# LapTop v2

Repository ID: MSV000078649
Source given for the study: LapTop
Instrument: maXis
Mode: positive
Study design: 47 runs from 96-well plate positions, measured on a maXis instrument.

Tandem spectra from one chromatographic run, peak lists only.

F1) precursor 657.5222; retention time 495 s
93.0694 19
193.1021 14
233.1195 18
234.0881 12
300.1792 11
305.1758 22
317.1681 23
318.1799 18
334.2706 12
347.1796 11
347.2389 14
371.2559 12
373.2433 11
375.2131 17
377.2240 36
383.2248 12
398.1841 12
399.2154 50
401.2287 100
402.2348 35
403.2445 15
405.2271 18
415.3404 13
419.2528 25
443.2719 13
461.0347 16
494.3257 12
499.3481 11
541.3969 12
554.3806 12
571.4452 15
581.4426 12
616.5486 14
637.4311 11
654.5307 16
655.4579 17

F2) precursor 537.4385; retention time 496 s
141.0096 10
158.9624 12
199.1001 10
226.9510 13
243.1340 10
249.2023 11
267.1858 11
285.1891 12
294.8969 10
298.7442 10
301.7834 11
318.7916 12
321.1428 13
337.8066 10
347.8766 10
369.2079 24
371.2099 11
381.4595 11
389.2510 11
410.2498 10
411.8100 12
412.3307 12
441.2186 13
446.2033 14
449.3550 10
451.8751 10
458.7581 11
469.3553 10
471.3546 10
494.3434 10
495.3608 11
497.2683 14
497.3190 10
525.7817 11
535.3251 10
535.3943 100

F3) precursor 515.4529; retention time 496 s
55.9591 8
105.0018 5
115.0162 4
123.0423 6
134.9993 5
144.9376 5
154.9638 5
159.1103 5
161.0224 5
165.0493 5
175.1210 6
190.8813 6
205.1786 4
220.1396 6
232.9638 6
233.1152 100
234.1143 8
235.1403 11
249.7519 4
250.0914 4
253.1638 5
261.1465 18
262.2003 5
263.1447 6
305.1609 5
321.2354 5
367.3390 6
385.3621 6
415.2999 5
440.3252 5
444.3150 6
475.2717 5
500.2769 6
501.3582 5
512.3984 5
513.4153 8

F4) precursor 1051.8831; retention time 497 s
109.0620 3
225.9395 4
226.9496 3
265.9715 6
315.2968 3
317.1656 3
318.1954 3
328.0177 3
367.2132 3
445.2545 3
463.2492 4
463.2963 3
487.2726 3
501.2915 3
517.3664 3
520.3106 3
533.3668 3
537.3936 100
538.3035 3
538.3953 32
538.4880 5
539.3965 10
540.3980 5
555.4218 3
573.4233 3
610.3723 3
643.3768 3
898.9307 3
928.5947 3
966.7429 3
1047.7206 5
1048.6946 3
1048.7590 3
1049.6243 3
1049.7030 4
1049.7531 4

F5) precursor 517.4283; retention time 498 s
105.0704 2
113.8781 3
137.1357 2
151.1140 2
155.8613 2
164.8757 2
203.1102 3
210.7822 2
211.0045 2
218.8758 2
231.0919 2
233.0458 2
233.1144 100
234.1219 17
235.1206 4
235.1405 8
236.1250 2
238.9446 2
251.0457 2
251.1227 3
252.1272 3
253.0437 2
259.1248 2
259.1888 2
260.8209 2
261.1436 6
262.1908 2
281.2490 2
303.2327 3
307.1095 2
358.2038 2
431.3542 3
457.3660 2
509.4904 2
515.3632 2
515.4912 2

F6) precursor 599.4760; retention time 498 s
121.1024 5
125.0979 3
149.1307 3
177.0500 3
180.0686 3
185.0797 3
213.1678 3
233.0792 4
235.1147 3
252.1208 3
261.1429 6
276.1532 3
306.2632 3
315.1518 4
316.1624 3
317.1716 100
317.7948 3
318.1742 27
319.1837 3
345.2018 8
346.2015 4
347.2227 4
358.3054 3
361.2361 3
365.1404 3
395.3764 3
397.3078 3
453.0893 3
467.3629 3
519.0460 3
528.3842 3
573.4047 3
596.4611 5
596.8640 3
596.8980 3
597.4171 7

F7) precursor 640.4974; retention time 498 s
172.9804 31
174.1409 32
185.1392 34
191.0517 37
198.8898 31
209.0808 76
211.0873 62
223.1327 38
233.0974 36
251.0894 34
311.2690 31
317.1737 65
333.1991 36
401.2328 63
413.3833 32
489.3425 34
523.3634 33
537.3975 89
571.3712 39
574.1677 32
574.4465 34
575.3712 37
575.4181 36
576.3687 45
580.4507 35
584.4533 31
595.8054 36
600.7179 33
604.2273 38
620.3963 35
632.8157 36
636.4604 40
637.4451 100
638.4440 70
638.5338 35
638.9468 75

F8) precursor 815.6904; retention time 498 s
45.0027 55
112.0036 55
125.1179 60
149.0530 55
167.1715 63
180.0873 55
268.7810 55
305.1333 80
317.1722 56
319.0403 60
350.2061 72
365.1909 73
399.2524 66
401.2256 58
433.2271 67
463.3221 56
473.3014 57
513.3262 54
529.3126 82
531.3564 64
557.2977 57
661.4744 80
758.9236 55
779.0619 62
783.5197 61
785.5471 87
794.4676 56
797.5269 65
810.8167 53
811.6294 81
812.0969 54
812.5665 89
813.0889 54
813.5794 100

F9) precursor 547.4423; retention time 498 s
121.0980 32
152.0027 30
159.1229 29
163.0729 27
163.1110 27
174.1068 34
179.1013 25
197.1102 26
205.1615 30
212.1065 28
221.0996 25
225.1631 36
233.8054 27
252.1335 29
261.1511 82
263.1577 29
289.1730 45
343.2486 29
346.2097 26
347.2206 29
363.3368 25
407.2628 25
431.2757 29
443.3307 29
501.3584 25
544.3925 49
544.4435 28
545.3807 68
545.4105 100
545.4761 35
545.9001 25

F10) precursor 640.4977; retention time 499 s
167.1098 24
209.0772 64
231.2158 23
233.1460 21
303.1599 22
312.2465 21
318.1706 21
333.1373 22
345.2031 29
352.2184 22
357.2371 29
383.2208 36
385.2313 25
389.2289 21
401.2349 50
411.3623 32
447.7799 21
517.2851 21
527.9727 20
532.5013 22
537.3940 38
575.4043 24
615.0880 36
632.8956 34
634.6578 21
636.9543 23
637.4440 48
637.4775 58
638.4622 100
638.5429 22
638.9188 24

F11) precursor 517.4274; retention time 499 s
49.0673 7
104.9993 5
111.0816 5
115.0210 7
131.0841 5
133.0930 6
134.0987 6
135.0270 5
135.1148 6
137.1682 6
139.1175 7
141.1017 6
141.1844 7
142.0624 5
147.1123 7
175.9563 6
177.1294 6
198.8954 6
204.8711 5
217.1170 5
232.9699 8
233.1142 100
234.1161 17
235.1297 59
236.1333 8
237.1344 5
241.2215 6
242.1273 5
251.0358 5
263.1576 9
298.2805 5
315.9222 5
364.0610 6
499.3744 7
503.5916 7
515.3752 17

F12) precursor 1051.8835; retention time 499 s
105.8751 2
137.0867 2
146.0722 2
221.1173 2
226.9532 5
231.1039 3
237.1375 2
244.1366 2
290.9626 2
317.1671 4
333.1664 3
368.2337 2
383.1859 2
407.1544 3
420.4258 2
459.2177 2
470.7134 2
471.3379 2
519.3314 2
537.3953 100
538.3160 3
538.3970 34
539.3992 11
540.3965 3
543.4056 2
561.4097 3
589.5070 2
744.5082 2
780.8222 2
804.4137 2
1007.7161 2
1048.1979 2
1048.7303 3
1049.6486 3
1049.7520 3
1049.8452 3

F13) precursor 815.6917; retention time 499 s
151.1482 47
151.9683 41
184.8876 55
189.1297 42
205.1188 40
268.1684 44
277.1123 45
295.1565 52
303.2395 47
333.2189 52
349.2354 49
365.1480 85
375.1744 52
416.2610 44
419.2035 40
447.2919 49
475.3672 64
485.2821 45
486.3031 58
487.3096 58
502.2825 55
505.3915 42
528.3429 48
531.3321 67
533.2658 44
537.4103 50
569.3793 40
578.3302 55
605.3618 40
657.4678 52
743.5048 48
749.5574 54
773.4961 42
811.5770 66
812.5645 54
813.5671 100

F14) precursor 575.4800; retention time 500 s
101.0272 6
105.0684 10
147.1243 6
151.0700 7
180.2314 6
191.0280 8
195.0968 6
201.2074 6
210.0985 6
236.2594 6
261.1228 7
265.2165 6
276.8177 8
284.1678 7
288.2722 7
301.1689 11
302.1831 6
309.2284 6
317.1696 43
319.1873 100
320.1942 25
320.2348 8
321.1930 8
321.2890 7
323.2845 6
337.2404 6
345.2446 6
362.2950 6
389.3139 6
483.2252 7
483.7018 6
503.3774 7
506.3850 7
551.0568 8
555.4113 7
573.4137 21

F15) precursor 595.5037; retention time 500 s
59.9953 20
132.0992 15
149.0894 20
158.1086 15
158.9624 22
161.0906 23
167.1098 19
184.8984 14
187.0435 19
190.1649 14
196.0702 14
197.1316 16
205.0903 15
224.1378 20
235.1329 18
266.3090 20
270.2435 14
271.1203 17
312.3273 16
313.1939 54
314.0728 17
317.1739 100
318.1663 14
341.1877 16
343.1807 20
385.2596 16
457.3306 28
458.3551 15
461.3629 16
496.8092 16
554.6523 16
592.3944 18
592.4354 22
592.5769 17
592.7706 15
593.4215 44

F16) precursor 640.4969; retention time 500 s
385.2385 100
537.3958 41
637.4454 57
638.4521 60

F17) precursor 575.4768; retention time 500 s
93.0713 7
103.0580 6
105.0805 5
123.0378 5
130.9906 5
134.9852 5
163.0726 6
167.1044 5
190.1290 5
205.0815 5
210.9436 5
215.0851 5
240.9619 6
241.1224 5
256.7355 5
259.1610 5
291.1454 7
291.1799 7
292.1612 5
301.1793 9
317.1721 17
318.1762 5
318.2051 6
319.1884 100
320.1952 9
331.1835 5
347.3090 6
429.3404 5
443.3091 7
460.3672 5
467.5299 7
488.3262 5
505.3848 10
515.3788 5
573.4097 26
573.5075 5

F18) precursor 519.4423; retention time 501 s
119.0929 9
130.1113 11
131.0862 12
133.1042 9
171.1828 7
176.8461 7
200.8406 10
202.1616 10
233.1149 100
234.1163 23
235.0472 8
235.1296 40
236.1375 10
240.2339 11
247.1313 7
249.1517 23
249.2271 7
250.1477 12
261.1674 11
270.3347 7
288.8156 9
381.2727 10
383.1660 7
391.7931 8
407.2504 17
408.2339 7
435.2320 8
473.3613 9
477.3109 11
501.3799 7
503.3990 10
516.3619 21
516.8497 9
517.3871 27
517.4374 7

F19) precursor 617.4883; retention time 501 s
91.0583 8
126.8766 8
159.0675 9
166.0624 8
233.1183 11
240.9589 11
243.1290 12
259.1634 8
260.1978 8
295.7269 8
299.1427 8
315.1542 12
325.2249 9
331.1505 8
332.1323 10
332.1685 8
332.9083 15
333.1667 100
334.1724 25
335.1753 22
348.2309 9
361.1983 22
361.2349 8
365.1465 11
392.3326 8
412.3666 9
422.2581 9
501.4022 8
504.3791 11
505.2925 8
549.4421 8
574.4528 9
577.3324 19
614.4661 17
614.4978 15
615.4313 21

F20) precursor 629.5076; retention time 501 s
109.1034 20
115.1114 36
122.8570 19
166.0829 19
173.1550 44
185.1372 36
214.1564 20
233.1092 25
243.1774 17
261.1436 22
283.0958 19
284.1607 20
286.9565 20
319.1832 38
321.8412 21
333.1725 18
344.1698 19
345.2041 67
348.2124 23
373.1939 21
375.2165 33
411.3651 24
429.2847 36
431.3329 19
445.3101 27
487.3183 42
495.8782 18
558.6207 19
559.4031 26
564.4545 21
576.1794 20
609.4132 20
625.9304 18
626.4269 22
627.4627 100
627.7824 19

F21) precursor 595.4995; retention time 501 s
82.9782 26
105.0519 35
158.9588 28
165.1232 26
175.1472 29
184.8846 31
211.0996 39
249.1768 37
255.1562 77
256.1719 33
257.1627 26
271.1527 24
276.2090 30
301.1581 24
306.2454 25
308.1972 31
312.1442 24
313.1945 26
317.1694 40
319.1779 25
343.2351 31
343.2886 42
344.1919 25
349.2684 30
433.3630 28
481.3729 28
529.3940 26
553.4674 25
570.0811 24
575.4160 67
591.4488 23
592.3535 30
593.2444 33
593.4122 100

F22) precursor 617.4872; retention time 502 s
60.9866 9
134.1018 8
157.1073 11
177.1609 8
180.0656 8
182.0779 11
205.0878 8
211.0879 8
231.0945 8
240.9766 8
243.1298 21
247.0968 8
249.1108 9
261.1578 10
331.1527 19
331.2012 8
333.1669 100
334.1693 28
335.1757 22
347.2066 12
359.2200 11
361.1967 27
361.2267 9
362.1960 10
369.3268 8
372.1524 9
431.2790 8
458.2544 8
461.3757 8
473.3827 10
493.3307 8
493.9934 9
527.4039 10
577.3266 10
614.4473 11
615.4283 28

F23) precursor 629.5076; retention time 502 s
115.1127 32
166.9116 17
173.1521 79
174.1578 24
185.1315 34
185.8977 16
231.2040 16
233.1243 16
279.1148 22
279.1414 17
317.2065 16
319.1872 25
333.9684 18
345.2042 62
347.2207 36
365.2186 18
371.2170 17
373.2300 19
388.3026 18
428.3149 34
487.3228 28
507.3462 18
544.3961 20
546.4163 17
561.3972 20
601.4225 16
608.7463 19
609.4333 16
613.4282 21
626.4354 30
627.4790 100
627.8071 18

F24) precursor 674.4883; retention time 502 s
223.0963 6
265.9606 8
317.1746 11
319.1899 4
347.2243 4
350.2724 5
362.9204 5
363.2224 5
365.1273 6
369.2121 4
391.2480 11
401.9381 5
417.2255 11
418.2243 5
419.3209 5
420.2625 6
421.2534 5
473.3659 5
512.4202 4
537.3860 10
538.4055 5
544.3543 4
569.4130 6
602.4116 5
629.4924 6
634.1158 4
634.7770 5
640.4427 100
640.9423 86
641.4485 53
641.5146 5
641.9412 9
648.4423 4
656.6307 4
671.4934 20
672.4852 19

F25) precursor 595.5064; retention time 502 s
145.1026 28
149.1304 30
158.9596 28
184.8954 27
197.9763 32
202.1191 31
207.1369 27
208.1714 26
248.1200 29
253.0021 35
253.1413 29
264.2001 26
271.0904 31
271.1506 47
278.1821 29
285.8425 35
293.8524 33
311.2972 29
313.2008 82
315.1553 85
317.1729 54
323.0659 26
341.2246 29
343.2415 35
379.2987 30
397.4022 35
405.2980 26
406.3139 30
412.3665 32
469.3589 25
516.7145 29
538.4042 27
570.0524 26
575.4825 31
593.4142 100
593.4766 63

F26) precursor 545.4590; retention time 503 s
118.9128 8
130.0795 8
149.8939 9
208.9036 10
215.0996 8
230.8980 8
234.1091 8
235.1327 10
235.1569 9
236.1490 9
247.8038 8
251.1204 8
252.1740 8
254.3069 7
259.1339 8
261.1449 100
262.1501 11
263.1201 9
263.1668 10
275.1816 9
288.1468 14
291.1927 9
293.7979 7
316.2186 7
335.1906 8
378.7489 8
446.9716 8
455.2964 9
459.3533 7
471.3687 11
479.3853 15
483.3424 7
483.3905 9
531.4227 11
540.3994 13
543.9090 8

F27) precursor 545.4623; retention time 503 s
81.9778 11
95.0831 9
107.0507 9
117.0748 8
120.0847 6
142.9597 10
146.0721 9
159.0827 7
163.1109 8
191.9542 8
209.0045 7
216.9354 7
219.1464 9
223.1371 6
234.1094 7
235.1282 12
249.1049 7
260.1179 8
261.1467 100
261.8269 8
262.0587 6
262.1504 20
263.1124 8
263.1382 7
263.2027 11
289.1763 8
291.1953 9
346.8351 6
374.7854 7
411.3743 8
413.9717 7
469.3682 9
471.3404 7
497.2835 7
509.0235 6
543.4422 10

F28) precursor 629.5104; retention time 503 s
55.9576 23
115.1099 35
173.1527 67
185.1358 40
202.1505 25
206.1196 26
214.1593 41
220.0039 24
231.1945 32
243.1774 23
243.2208 26
289.2318 39
319.1935 23
329.2289 29
331.1819 23
345.2003 59
347.2213 47
369.2579 24
377.2736 23
391.2781 24
411.3582 26
427.2974 23
429.2820 28
445.3006 24
470.3774 23
535.8380 25
563.4036 28
594.4565 28
599.9527 24
609.7386 30
610.5246 27
625.4254 36
625.9207 54
626.4390 27
627.3140 29
627.4726 100

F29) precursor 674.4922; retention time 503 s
151.0822 4
223.0873 4
226.9577 7
265.1128 4
317.1764 6
319.1574 5
329.2506 4
345.2458 4
347.2245 10
361.2298 5
365.1360 4
391.2316 5
393.2495 5
400.1865 4
401.2175 4
412.3669 5
415.2129 5
417.2304 12
418.2231 7
419.2395 6
491.8573 4
551.3554 4
603.4620 5
604.5253 4
605.4396 5
639.4404 4
640.4448 100
640.9472 90
641.3683 5
641.4474 46
641.9506 16
642.4736 4
671.4940 20
672.4866 10
672.5093 9
672.9647 5

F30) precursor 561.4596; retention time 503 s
133.8396 39
135.1194 41
140.9364 42
144.0507 49
184.8957 44
195.1440 37
251.1236 37
251.1586 46
262.2454 41
267.1403 51
278.1360 43
279.1119 41
282.2836 40
285.1944 38
289.1530 38
301.1701 66
303.1494 38
303.1934 52
306.1700 39
319.1893 53
321.2344 53
337.1198 40
391.2387 57
399.3158 52
471.5766 40
473.2147 40
491.3855 49
492.0029 41
504.9847 39
519.3947 41
541.4963 49
545.4088 41
558.3676 38
558.4333 46
559.3969 100
559.5127 62

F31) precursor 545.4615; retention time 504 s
119.0932 4
212.0314 2
261.1470 100
262.1505 13
263.1478 3
291.1855 2
543.4052 2

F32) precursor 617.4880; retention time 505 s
125.0757 16
150.9968 15
167.0996 16
183.1182 15
215.1001 15
223.1269 20
261.1423 16
269.9529 16
287.1324 17
305.1751 15
306.2008 15
310.7867 18
333.1673 100
333.2069 34
334.1606 28
335.1759 28
336.2053 17
347.1891 16
361.2159 18
363.2101 33
366.2234 16
379.2687 16
385.2404 16
401.2179 16
409.1152 16
483.3261 26
503.3272 20
525.3810 17
538.5070 16
546.4548 16
573.4532 16
613.4417 24
614.4458 30
614.7483 20
615.4297 40
615.4890 49

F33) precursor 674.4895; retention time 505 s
125.8955 7
129.9903 11
200.9537 10
206.0970 8
209.1025 7
226.9503 8
265.9654 23
267.1536 11
285.1343 7
289.1374 9
317.1726 9
349.2469 7
361.2313 15
391.2483 13
392.2483 8
399.2233 9
401.9326 8
411.3566 9
416.3222 7
417.2243 29
418.2266 24
491.3596 9
515.3561 8
518.1180 8
524.3879 7
527.5438 8
640.4470 100
640.9484 85
641.4512 53
641.9578 11
645.4749 8
653.4159 8
656.4439 8
671.4993 34
671.6043 9
672.5044 28

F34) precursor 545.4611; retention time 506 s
55.8997 2
93.0773 3
95.0502 2
95.8604 3
97.0655 2
100.8715 3
103.1127 2
109.1009 2
116.9139 2
129.0725 3
133.1046 3
135.1173 3
143.0931 2
145.1037 3
159.1131 2
162.0336 2
163.1086 2
179.1654 2
195.0193 3
212.7763 3
216.1076 2
231.0105 3
252.1716 2
253.0471 3
261.1473 100
262.1499 15
263.1545 3
264.1169 2
270.9733 2
289.1808 4
292.1548 2
305.1579 3
315.1985 2
347.2172 3
378.7540 3
543.4094 4

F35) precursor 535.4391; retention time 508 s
129.9848 75
133.0975 100
135.1148 78
137.0448 89
154.1011 58
197.9682 63
217.1199 64
226.9583 73
263.1508 64
265.9942 70
267.1305 63
270.2426 61
277.1362 69
277.1776 81
278.1891 59
279.1617 55
282.2802 72
292.2019 59
299.1361 67
302.1842 63
307.1546 69
329.2325 55
355.2815 56
357.1430 61
369.2011 59
405.2225 66
406.2960 56
443.4980 56
463.4160 66
517.3708 55
532.3613 55
532.4390 67
532.4765 63
533.2954 58
533.3658 56
533.4883 63

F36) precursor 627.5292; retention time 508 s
109.0662 33
112.0477 44
123.1140 37
135.1194 39
149.0748 33
171.1049 42
181.0840 31
189.0477 34
191.0764 37
205.0845 31
216.9236 32
225.1096 31
226.9479 53
227.0858 31
231.1039 39
259.1718 33
261.1501 37
275.1263 34
275.1593 33
287.1523 31
289.2487 33
301.1791 33
313.2169 32
317.1743 53
329.1856 31
343.1833 74
345.2014 89
559.4112 33
562.4194 32
563.4149 35
573.9055 32
589.5069 32
602.4344 33
624.0992 31
625.4302 100
625.9235 54

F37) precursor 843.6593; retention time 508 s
205.1387 31
226.9492 32
231.1039 31
235.1206 31
401.9586 31
431.2589 37
499.3476 47
514.3446 33
515.3668 33
519.3131 37
532.4186 37
561.4119 36
562.9442 38
588.3583 47
602.3710 31
609.9051 33
687.8066 31
705.4202 33
706.4532 30
712.9506 39
734.1913 32
772.5615 39
775.5167 31
777.5914 34
778.6064 47
803.5226 34
807.0425 33
812.9751 41
839.5253 45
839.5826 31
839.7043 33
840.5885 71
841.3412 36
841.5762 89
841.6606 100

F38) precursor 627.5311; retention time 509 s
110.0317 25
111.0436 29
119.0885 25
129.9869 31
140.0287 29
155.0650 27
158.9771 27
159.1451 25
174.0251 25
181.7988 26
217.0800 28
237.0696 25
250.2356 32
252.9039 29
277.1382 26
313.2004 28
315.1762 28
343.1887 35
345.1625 26
345.2008 100
346.2126 43
347.2156 55
362.9342 27
371.2371 45
375.2187 28
401.2366 26
407.3501 25
493.3702 26
548.8405 26
552.3961 25
561.4162 61
593.4279 28
608.7656 30
624.4958 34
625.4467 27
625.9314 54

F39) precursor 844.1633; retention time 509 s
222.8560 16
226.9523 37
244.9414 14
255.2241 14
258.9385 15
266.1526 15
307.0495 13
333.9574 14
335.1468 14
348.2068 15
391.1672 13
509.2498 14
561.3024 14
567.8844 14
577.4828 16
598.3647 14
605.9281 15
606.9516 16
608.3829 14
699.8000 14
734.4916 15
758.5055 15
758.9821 15
774.4213 13
790.6054 15
799.2056 16
815.0523 15
823.4397 15
825.6038 15
838.9648 14
840.6802 21
841.3685 17
841.5795 100
841.6655 42
842.0676 21
842.5876 72

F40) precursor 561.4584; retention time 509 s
109.1033 28
123.1149 28
129.0766 41
129.9864 28
135.0798 29
159.1376 26
181.1291 31
199.0997 25
249.1065 51
249.1484 45
259.1209 27
262.2479 27
269.2664 30
275.1286 100
275.1818 27
279.1654 31
297.2778 34
307.1924 25
333.2092 31
337.2360 27
343.8854 26
351.2443 28
352.1057 37
366.1500 30
409.1421 36
416.1383 30
423.6727 30
431.3036 27
457.4202 28
461.3712 33
496.3384 28
506.5355 28
543.5471 26
558.4435 28
559.3975 55
559.5186 26
